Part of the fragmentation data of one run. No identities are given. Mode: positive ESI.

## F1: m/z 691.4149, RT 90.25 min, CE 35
529.4902:999 673.6024:481 511.2068:341 357.1648:333 349.3360:176 672.9377:147 655.5440:143 501.8082:129 601.8334:129 672.1907:111 547.4446:94 419.3185:92 527.4097:91 611.6464:90 561.6434:89 632.9351:88 477.0980:85 511.9594:83 556.7065:80 404.9871:79 506.4429:73 645.3174:73 599.5644:70 543.5143:67 646.8904:66 461.3508:65 595.5110:62 435.2482:59 578.5037:59 397.2538:53 519.3129:52 401.4461:51 377.2478:50 571.4602:49 550.5767:49 562.3911:48

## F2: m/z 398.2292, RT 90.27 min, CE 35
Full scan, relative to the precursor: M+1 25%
380.2109:999 381.2836:449 357.1736:259 339.3381:246 362.1486:229 379.3013:169 336.3362:143 279.1494:141 356.2985:125 225.1298:116 337.3519:106 227.9330:100 247.7375:87 313.2917:76 345.1857:72 233.2191:62 288.2833:56 265.1288:55 326.9814:51 301.2849:50 208.9698:45 241.0110:44 211.9143:43 179.0855:43 243.1351:43 370.2856:41 242.2247:38 160.1888:38 226.2362:38 363.4319:36 352.3414:34 232.1100:34 289.3434:33 156.0135:32 371.3940:31 314.3304:30

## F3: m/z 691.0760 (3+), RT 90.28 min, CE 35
529.4946:999 673.5545:761 672.6335:308 654.7189:182 557.7360:145 655.4228:122 594.6765:119 493.5233:119 540.3085:118 626.1986:117 397.3861:117 491.2706:114 407.3643:113 476.9169:110 505.5995:106 380.9252:102 511.6129:98 509.4116:97 267.2133:95 593.5125:93 394.8186:92 333.2743:91 697.2030:90 441.4577:88 415.3404:87 469.2719:87 485.8757:85 644.0676:82 501.8137:81 473.3338:78 641.3449:78 587.2447:76 459.2914:75 598.6353:73 458.3419:72 335.4985:71

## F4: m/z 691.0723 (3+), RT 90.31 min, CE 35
529.4868:999 672.4200:586 673.5908:543 270.0928:186 393.3589:182 645.5419:165 455.3484:160 586.3443:156 644.3359:152 655.5308:151 511.6290:126 571.7307:126 327.2400:126 591.4105:114 641.5762:113 627.7556:108 420.2625:106 605.4288:104 396.5226:100 654.4871:100 565.4136:96 632.5071:95 588.4614:94 590.4493:92 271.2115:92 602.0485:88 558.5610:85 518.4083:83 349.2382:83 351.0132:81 466.9307:79 331.9721:73 620.3556:71 288.3974:71 379.4090:71 553.3242:71

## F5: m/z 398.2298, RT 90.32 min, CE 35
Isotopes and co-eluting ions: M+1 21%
380.2264:999 379.3293:335 381.1183:251 362.3136:212 338.1017:184 202.1475:181 310.2144:127 357.1520:119 369.4307:113 367.1034:89 281.1298:88 388.9288:81 383.2042:78 351.4344:78 356.3165:78 265.0111:75 353.3432:75 288.3531:62 183.1074:61 371.3543:58 266.0363:52 296.2448:50 352.2436:50 340.2492:46 298.3352:45 363.3253:45 383.8488:45 316.3289:41 355.2675:41 184.1577:36 338.7061:36 177.0881:35 341.3466:33 133.0563:31 294.1234:30 303.0870:27

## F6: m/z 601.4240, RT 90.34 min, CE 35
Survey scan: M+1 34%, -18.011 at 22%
582.4539:999 583.4747:986 262.1478:980 508.3611:819 221.0798:361 509.4396:198 263.0897:188 222.1882:178 378.7552:161 565.5601:139 507.6837:132 399.4244:109 311.2115:108 527.4763:105 248.3012:104 382.1953:101 363.3549:97 321.3136:97 207.1876:91 451.3665:91 300.1211:91 323.3253:89 497.3365:87 285.2688:87 377.3898:87 312.2669:81 351.1389:79 348.9512:78 402.4556:77 333.2734:76 283.0848:75 373.3165:74 362.0220:72 235.0433:71 513.5329:71 299.3212:70

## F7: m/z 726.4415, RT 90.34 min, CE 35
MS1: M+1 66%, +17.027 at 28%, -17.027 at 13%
457.1877:999 709.6229:929 597.4424:585 681.3339:509 557.4118:489 667.4480:470 530.1840:423 320.7476:420 708.2228:412 479.2248:402 708.8781:346 499.1173:338 547.8541:331 525.3943:330 642.4771:328 497.4371:324 561.4217:323 622.7900:301 677.4084:300 641.0767:292 432.9630:286 466.1986:267 514.8785:265 668.2364:261 403.2008:255 522.2137:247 270.9918:245 351.2277:243 691.6745:235 692.4105:232 623.6823:218 502.3381:212 302.3116:197 607.2880:188 417.4352:184 523.5871:182

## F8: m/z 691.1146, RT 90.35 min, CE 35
529.5358:999 672.4236:795 673.5253:731 557.6614:182 655.3912:170 511.5226:155 646.2900:152 501.5525:124 270.2418:123 541.0699:114 437.4270:112 491.1355:102 645.0895:101 593.6610:100 528.0882:97 654.3318:93 420.3719:93 363.6639:90 618.2103:90 633.6223:88 462.4844:88 425.3660:88 396.9501:88 546.6578:87 525.1221:80 271.3201:74 475.2676:74 589.8055:72 284.8315:71 523.4835:70 469.7476:69 457.1764:68 644.4673:64 379.7208:63 221.2633:60 459.3879:60

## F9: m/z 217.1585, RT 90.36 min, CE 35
175.0533:999 199.0806:952 157.0564:749 161.0449:462 189.1664:451 173.0739:363 159.0786:290 119.0176:282 147.0185:253 171.0835:239 202.0843:181 145.0521:176 133.0034:166 121.0027:120 131.0696:74 143.0518:73 107.0283:48 149.0488:39 117.1108:35 104.9579:30 135.1319:29 137.1537:27 109.1130:25 95.0999:21 122.9939:19 96.9450:18 110.9059:17 184.2153:14 92.9136:14 170.1538:12 125.0983:12 90.9874:10 203.0636:10

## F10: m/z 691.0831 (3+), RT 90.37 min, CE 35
673.4234:999 529.5386:702 672.4167:608 511.5303:366 645.0043:362 447.5339:269 419.3926:212 351.1877:192 469.0685:171 270.2424:162 593.4926:159 549.2084:157 667.7633:154 553.6659:144 501.6716:143 580.0381:142 655.2361:142 420.3136:133 523.2896:132 356.2090:130 632.6375:128 633.6406:127 603.8160:125 645.9407:122 391.1329:115 477.9261:115 663.0291:114 289.3505:111 309.2745:111 658.4092:108 578.8550:108 569.3750:107 433.5729:105 499.3134:104 646.8024:103 531.6330:103

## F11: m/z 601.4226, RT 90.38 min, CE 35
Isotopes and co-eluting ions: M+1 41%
582.4422:999 583.5200:952 262.1058:832 508.4359:637 221.2148:219 565.3721:182 239.1320:124 557.4858:123 411.1691:122 509.4936:122 263.1631:119 191.2444:117 365.3126:103 412.4146:101 392.2769:97 564.4120:96 378.7314:96 374.1576:93 541.3746:92 234.1956:91 243.9577:90 521.5396:89 515.2994:87 507.5808:81 299.2533:79 443.2849:78 419.4152:75 211.1974:72 523.3358:71 485.4228:68 316.9678:67 393.2849:67 275.2847:67 526.2410:63 428.5175:63 442.4829:62

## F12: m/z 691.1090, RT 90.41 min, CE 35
673.5315:999 672.4907:765 529.4051:627 654.6516:246 556.4693:213 645.8548:198 617.6351:156 263.1351:150 633.4503:144 519.4330:142 347.1366:141 521.6113:137 611.6805:119 630.3867:119 571.0949:118 349.8627:118 619.6125:116 589.5768:106 632.7339:103 348.1762:101 491.5249:99 605.6330:99 511.1443:98 655.4242:94 275.1433:89 466.4096:88 309.1305:86 598.2382:84 302.9125:82 434.6667:72 397.2684:72 534.4484:69 527.4207:66 379.4183:66 264.2902:62 578.4512:61

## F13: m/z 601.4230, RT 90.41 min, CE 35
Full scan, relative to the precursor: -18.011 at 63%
583.5583:999 582.5098:833 262.1107:792 508.4390:687 221.1462:261 222.1382:182 509.4854:171 507.3841:166 564.4180:152 263.2178:143 365.4019:124 526.4554:121 420.2021:119 565.4560:113 367.1245:112 543.3793:111 209.2122:108 314.2621:104 347.6884:103 391.2823:98 584.4257:94 417.3765:91 236.1595:90 570.4980:89 297.3506:88 249.2177:87 269.1358:87 423.1979:83 416.4210:80 307.2621:76 476.5374:76 203.1713:75 291.2610:75 411.1970:72 378.3876:72 335.3000:71

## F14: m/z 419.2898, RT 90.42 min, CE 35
235.1162:999 401.3100:590 207.1212:286 189.1622:264 318.9095:248 217.0850:187 400.4695:128 361.3787:117 373.2970:115 335.0479:87 317.2950:68 120.9935:45 402.2826:45 147.0171:44 345.1993:43 409.8503:43 285.3088:40 149.0381:39 378.2021:37 403.9758:36 300.0735:35 174.9068:34 311.7995:34 344.3742:32 199.1823:32 324.9208:30 267.0517:30 309.0625:30 342.3893:29 284.0799:29 367.3321:28 211.1852:28 233.0013:27 281.2375:27 145.0269:26 383.4564:26

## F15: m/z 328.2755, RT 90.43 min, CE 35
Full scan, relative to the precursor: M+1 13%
310.2620:999 309.2424:500 249.2589:64 213.1150:56 128.9648:48 250.1673:47 299.2339:45 269.1623:42 111.1092:39 143.0706:38 282.3048:37 227.1738:35 300.2372:35 292.2007:32 281.1455:31 214.1833:31 131.0347:29 291.2960:29 154.9252:28 228.1798:25 95.0701:23 169.0196:22 268.0820:19 145.0678:19 172.0444:18 157.0360:18 109.1070:18 241.2302:16 116.9334:16 130.0186:16 97.0496:16 141.0874:16 297.3334:15 144.1029:14 156.1516:14 169.9827:14

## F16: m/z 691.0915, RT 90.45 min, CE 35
529.5403:999 672.5819:860 673.3998:563 661.0810:208 270.2393:174 509.4559:170 653.6133:165 632.5726:145 613.3207:133 655.5304:132 541.5043:127 476.0278:117 419.7187:117 505.6932:113 319.6816:111 567.4918:109 425.2569:109 351.2231:106 295.8013:105 617.9594:99 399.4432:98 572.0630:96 287.1025:94 644.5867:90 455.4044:89 437.4167:88 637.5435:86 545.5117:86 259.3048:86 408.4613:85 327.3248:82 511.3624:82 610.5081:82 577.2925:79 515.4746:79 410.8805:74

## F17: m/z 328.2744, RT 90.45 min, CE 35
310.2504:999 309.2427:580 250.2209:79 129.0042:64 227.1208:62 249.1598:55 213.2020:52 228.1620:42 291.3272:41 282.2835:40 292.2165:39 269.1134:37 281.2014:37 130.9731:37 214.1608:37 144.0884:33 155.0738:33 96.9748:32 143.0728:32 169.1770:30 95.0105:26 145.1161:24 110.9279:23 137.0407:22 268.1684:21 130.0338:20 141.1149:19 156.0922:19 123.0682:18 156.9980:18 117.0112:17 254.3122:16 98.0505:15 200.1805:15 112.0323:14 108.9850:14

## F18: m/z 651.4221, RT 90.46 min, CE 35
271.0745:999 519.1498:620 433.2150:62 565.1205:55 633.5189:50 475.1823:35 632.4394:35 317.2668:21 501.3568:14 403.0952:14 313.1934:12 607.1928:11 605.1118:11

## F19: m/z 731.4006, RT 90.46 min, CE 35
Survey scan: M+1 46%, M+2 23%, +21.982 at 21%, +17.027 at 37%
491.3566:999 481.3704:283 712.9276:67 403.3526:21 685.4341:16 673.7646:16 477.4371:16 713.6685:15 631.5858:15 529.0806:14 694.9670:14 663.4549:12 307.2867:12 519.4418:11 661.4372:11 630.5997:11 513.4639:11 453.4537:11 643.1901:10

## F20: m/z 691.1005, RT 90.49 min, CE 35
529.5877:999 672.3995:901 673.4698:812 519.5797:320 655.2532:303 475.2897:245 573.3801:187 598.4681:182 423.1307:156 654.1407:154 547.3201:143 420.4882:142 632.5243:136 505.5129:135 629.3468:134 298.1073:134 645.6779:127 531.1171:121 528.9861:119 659.4763:119 537.2038:116 575.6411:115 628.3945:115 631.3786:114 657.5917:114 335.0884:112 557.2305:112 643.7640:109 373.1319:105 349.4270:104 527.5133:99 311.3243:98 503.5187:98 457.2817:97 279.1958:95 592.2197:93

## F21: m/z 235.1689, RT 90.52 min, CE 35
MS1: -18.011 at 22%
217.1341:999 179.0596:973 189.1042:726 175.1614:440 121.1172:321 207.1739:128 133.0247:115 141.0571:115 193.1753:94 137.0783:89 199.1594:85 165.0720:77 135.0823:68 147.0899:67 125.1087:66 118.9802:65 106.9125:60 161.0874:58 151.0850:57 111.0305:48 177.1577:46 109.1104:44 95.0298:37 173.1998:36 159.1622:32 123.0931:32 220.1311:27 126.8950:25 148.9542:25 81.0986:23 155.0831:23 157.0542:23 93.0817:20 163.1327:18 145.0274:17 191.1314:16

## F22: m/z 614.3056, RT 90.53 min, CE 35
595.4820:999 596.4387:404 581.4663:130 425.2496:123 499.5578:118 453.2623:117 503.6695:117 555.3503:116 553.4703:109 597.4793:106 383.3375:100 570.5972:91 539.5775:90 569.2637:85 385.3864:82 556.3928:76 578.1147:75 437.4985:74 502.6729:74 360.3413:72 583.9286:72 524.4818:69 481.1889:67 411.1479:66 441.3875:66 277.0687:65 355.3365:64 421.2316:61 303.1165:60 590.3763:60 604.9691:54 565.6863:54 413.2415:54 282.2417:54 521.6234:53 327.3365:51

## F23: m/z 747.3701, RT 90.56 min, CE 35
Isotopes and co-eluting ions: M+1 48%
729.5896:999 679.5057:712 507.3024:442 728.8310:413 593.3354:309 687.5048:296 547.6485:234 605.5024:222 710.7242:211 633.6185:206 701.2464:195 497.2972:192 599.5735:162 492.2816:160 703.3633:160 723.3428:156 689.5668:152 631.8524:144 369.2340:134 557.0339:132 373.6943:131 572.4916:119 619.5034:119 730.4844:118 519.5731:117 508.1711:115 493.2769:101 560.6027:100 584.6190:99 675.6203:98 702.7280:93 542.3846:92 670.1312:91 711.5586:87 427.2319:87 563.3055:86

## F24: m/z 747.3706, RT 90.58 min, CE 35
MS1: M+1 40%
729.6356:999 728.4984:622 679.4131:393 507.2117:368 574.9390:290 519.3922:193 701.5974:188 563.4909:152 585.1171:140 577.4228:136 535.4421:126 637.4067:125 711.5565:122 521.4658:121 578.4362:114 509.3723:113 492.8149:112 565.5818:110 605.6587:109 421.5055:107 674.6389:104 475.4237:103 497.3449:96 633.4058:95 392.2222:94 617.7531:93 703.1234:89 575.6481:87 579.2217:84 644.6114:84 349.1767:84 714.5583:83 340.0684:81 710.9049:80 383.2165:80 449.4033:80

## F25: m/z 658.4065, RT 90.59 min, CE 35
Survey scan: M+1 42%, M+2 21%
517.4277:999 640.4465:778 560.5448:34 378.2739:21 614.8386:15 360.3918:14 597.2966:13 499.4376:12 626.3472:11

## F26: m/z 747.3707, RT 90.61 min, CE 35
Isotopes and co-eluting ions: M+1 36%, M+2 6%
507.2649:999 729.5662:745 728.6155:725 679.5409:708 497.3124:551 635.7099:288 584.5153:266 475.6595:265 596.4537:240 701.6891:230 451.3732:226 710.6489:219 469.4709:201 492.2784:197 501.5264:189 730.5430:186 647.4716:184 547.7475:173 703.6242:166 416.3781:158 452.3837:153 519.6157:152 581.3388:146 574.4711:138 700.6921:132 582.7108:131 549.2881:126 691.9734:125 612.4861:123 673.2642:122 687.5246:121 715.5815:117 648.2538:106 417.2897:105 649.6376:104 617.4590:102

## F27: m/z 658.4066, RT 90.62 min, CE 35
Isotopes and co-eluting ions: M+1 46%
517.4189:999 640.4540:783 560.4084:49 360.3192:19 378.2606:17

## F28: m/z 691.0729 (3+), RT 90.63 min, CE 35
529.4645:999 673.3129:632 511.5049:391 637.6214:162 547.4290:161 501.3167:130 441.2804:125 289.1377:100 655.4268:86 357.1063:85 645.3908:82 527.3397:82 419.4940:78 472.3481:67 631.4359:67 251.4114:63 471.5811:60 401.3876:58 603.3016:57 461.3752:53 503.3012:52 325.1866:52 373.2442:50 239.2299:49 389.2699:49 632.4947:46 493.5145:45 567.5040:45 425.2145:44 560.3489:42 519.3835:41 313.3059:40 617.2380:40 318.8025:37 609.7204:35 521.4283:35

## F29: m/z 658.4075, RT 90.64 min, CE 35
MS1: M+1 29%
517.4241:999 640.6169:701 640.0030:68 560.4019:32 378.1927:17 360.3671:16 396.2080:13 597.2831:12

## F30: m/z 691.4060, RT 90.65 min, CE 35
529.4050:999 673.5956:430 511.4030:337 672.9235:156 501.4503:106 655.4656:97 581.4214:67 331.2674:57 441.2402:47 637.9076:46 527.4326:44 579.5070:44 551.5178:43 547.4548:42 522.9507:42 317.1092:41 645.5008:38 559.6722:38 449.2779:37 473.4624:37 647.4955:36 604.5939:36 401.2567:35 627.4225:35 561.1345:34 539.5079:33 357.2736:32 575.3434:32 281.2879:31 507.4988:31 505.5836:30 597.4935:30 541.5618:29 605.5858:29 493.4044:29 367.2763:28

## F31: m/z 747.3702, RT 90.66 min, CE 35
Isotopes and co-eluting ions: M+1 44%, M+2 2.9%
730.4641:999 729.5981:980 507.2904:938 687.5747:386 415.4736:372 593.5381:353 577.3289:331 405.8261:300 684.2371:286 508.2390:279 629.7431:278 468.3871:276 571.7122:242 650.5252:217 631.6558:212 404.8573:210 519.3987:205 693.6802:205 497.2998:198 644.7018:198 534.4587:193 595.5950:190 544.5250:190 712.6414:190 504.4814:189 283.0819:180 657.6177:179 498.4818:173 469.3432:169 333.2988:168 685.6702:166 635.2712:161 607.3560:159 503.4681:158 535.6539:155 556.3250:154

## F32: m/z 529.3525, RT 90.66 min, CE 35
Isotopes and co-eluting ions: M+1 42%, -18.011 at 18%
511.4471:999 223.0873:201 437.4023:166 455.4100:144 419.4174:130 401.3972:58 297.3198:54 473.4538:50 283.3499:50 493.5120:49 485.4891:48 225.2327:48 501.4901:47 227.1583:42 301.1988:39 343.3676:39 381.2299:37 265.2832:36 215.1895:36 279.2003:35 409.3973:34 197.1368:33 199.1944:32 159.1243:32 251.1288:31 307.3376:31 171.1480:31 229.2099:31 357.2750:30 237.0939:29 483.4191:28 339.1421:27 271.0826:26 459.2531:26 154.9949:25 510.4395:24

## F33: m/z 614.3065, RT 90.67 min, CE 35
595.4739:999 596.5069:768 413.1026:225 551.2750:210 569.1655:181 312.2885:170 479.3395:150 411.4062:140 555.0743:140 597.5721:139 417.5112:126 477.3636:124 333.0870:124 425.2876:122 581.6500:121 363.2160:112 503.3376:108 453.3623:102 553.5840:102 301.9419:99 532.4924:98 509.3642:96 353.1943:90 279.1377:87 493.5693:84 552.5907:81 408.2025:79 335.1743:75 217.2726:75 304.1000:75 365.1457:72 578.4371:70 313.2283:68 317.3288:68 569.9791:67 341.2783:66

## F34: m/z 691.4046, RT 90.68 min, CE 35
529.4804:999 673.5820:383 511.4526:207 672.7394:175 547.4574:143 655.6011:83 501.4448:78 637.5031:73 419.2359:70 519.2815:66 313.1179:64 632.4399:53 473.3964:51 525.3322:48 490.6613:47 571.7509:46 545.6152:45 527.6078:44 323.0639:43 357.1468:40 587.4653:40 441.3130:36 283.2467:36 297.3595:36 597.4202:35 539.5313:35 579.6623:33 613.6558:31 647.0187:31 509.5286:31 483.4534:30 601.4479:30 227.0850:30 327.2430:29 549.2401:28 517.6534:28

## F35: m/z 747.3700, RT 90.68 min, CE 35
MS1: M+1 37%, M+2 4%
507.2083:999 730.5060:799 729.4471:676 497.2787:308 680.2890:290 702.4382:285 508.4113:243 663.4875:235 519.4300:234 617.6599:210 693.0461:195 457.2897:176 589.8174:169 596.4644:160 593.6254:155 356.2380:153 679.6644:152 678.8819:147 469.3920:143 635.7220:143 261.2800:135 498.3615:125 532.3577:121 622.0875:119 632.6500:115 533.6246:113 704.0222:109 701.7606:106 587.5007:98 625.4466:98 636.3467:95 536.6404:94 686.5659:94 416.1732:94 470.3975:94 579.7404:91

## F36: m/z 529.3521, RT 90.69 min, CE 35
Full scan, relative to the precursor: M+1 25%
511.3792:999 223.1105:216 437.5033:166 419.4698:166 455.4883:95 297.3082:66 501.4775:65 401.4232:57 283.2474:54 227.1692:52 473.4662:48 301.3040:45 391.2042:44 187.1572:43 265.2656:41 493.4108:38 307.1703:38 357.2977:37 485.3644:34 409.3583:34 269.1801:34 285.1898:32 317.1785:32 259.1644:31 215.2651:30 329.2135:29 171.1440:29 436.8948:29 281.1733:28 512.3420:28 279.1003:27 159.1443:26 229.1236:26 287.2990:25 483.3892:25 255.1155:25

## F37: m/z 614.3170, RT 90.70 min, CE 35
595.4268:999 596.3177:685 577.3921:194 568.0950:166 521.6861:148 411.2026:143 569.4000:141 459.8188:140 425.3398:140 597.2047:135 283.1989:128 523.7664:125 454.9385:118 457.0675:118 522.4290:110 325.0421:101 563.7679:101 309.0056:95 282.2588:94 307.1727:91 361.3568:89 525.4970:88 541.5394:86 555.5154:85 556.5513:84 539.4244:82 583.7114:78 526.1481:77 455.6604:77 585.5258:71 597.8236:69 347.0734:65 540.2488:64 551.5729:63 389.4489:63 432.7358:61

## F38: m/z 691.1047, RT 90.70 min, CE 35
529.4385:999 673.5293:400 672.8218:254 654.8679:163 547.2807:112 270.1466:92 493.5963:85 558.3004:83 511.2953:79 527.4149:75 655.5015:73 632.4854:71 545.5784:66 534.4976:65 549.0328:65 437.4182:64 488.2885:63 459.0948:63 366.9871:63 457.4739:62 617.6285:62 419.4488:59 659.3102:59 647.2435:58 417.4510:57 355.1835:56 287.2233:52 288.1987:51 619.6029:51 455.1755:48 540.3944:47 629.9378:47 631.4665:45 581.5598:44 330.0215:44 486.2699:43

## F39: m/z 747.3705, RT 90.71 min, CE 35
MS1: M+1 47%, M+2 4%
507.3064:999 730.1839:836 679.2076:720 519.4663:664 730.9317:514 729.5344:459 535.6016:376 680.3784:361 497.2977:336 593.3322:305 585.8733:252 687.5287:251 548.5596:247 563.2786:243 559.4477:243 329.0399:219 732.8380:214 704.6230:213 575.2977:211 547.2685:189 688.5136:178 508.4235:172 528.8607:169 701.7044:155 240.2294:150 731.5715:150 469.4197:147 399.3620:139 659.3929:133 546.1948:121 409.0650:115 591.6245:111 461.4808:108 689.5291:107 464.1514:107 607.7182:106

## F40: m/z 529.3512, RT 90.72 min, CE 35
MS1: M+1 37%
511.3817:999 223.0743:182 437.5037:157 419.4161:112 455.4382:106 493.4478:104 187.0138:49 227.0369:48 297.2153:46 301.2911:44 501.4307:42 289.1898:38 485.2845:37 195.1463:34 185.0426:28 265.2381:27 213.1291:27 473.3870:27 267.2892:25 279.2515:25 325.2506:24 199.1705:24 429.2656:24 403.3578:23 303.1994:23 475.4719:22 317.2228:21 311.3575:21 241.2297:21 483.2798:21 285.2431:20 319.3961:20 209.0957:20 307.2520:19 229.2144:19 467.3448:19

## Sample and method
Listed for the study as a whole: Petroselinum crispum, blank sample
MS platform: LTQ-FT (Thermo Fisher Scientific)
This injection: organism: Petroselinum crispum; tissue: shoot; treatment: cultivation shelf grown; cultivar: Paramount
Title: LC-MS analysis of parsley
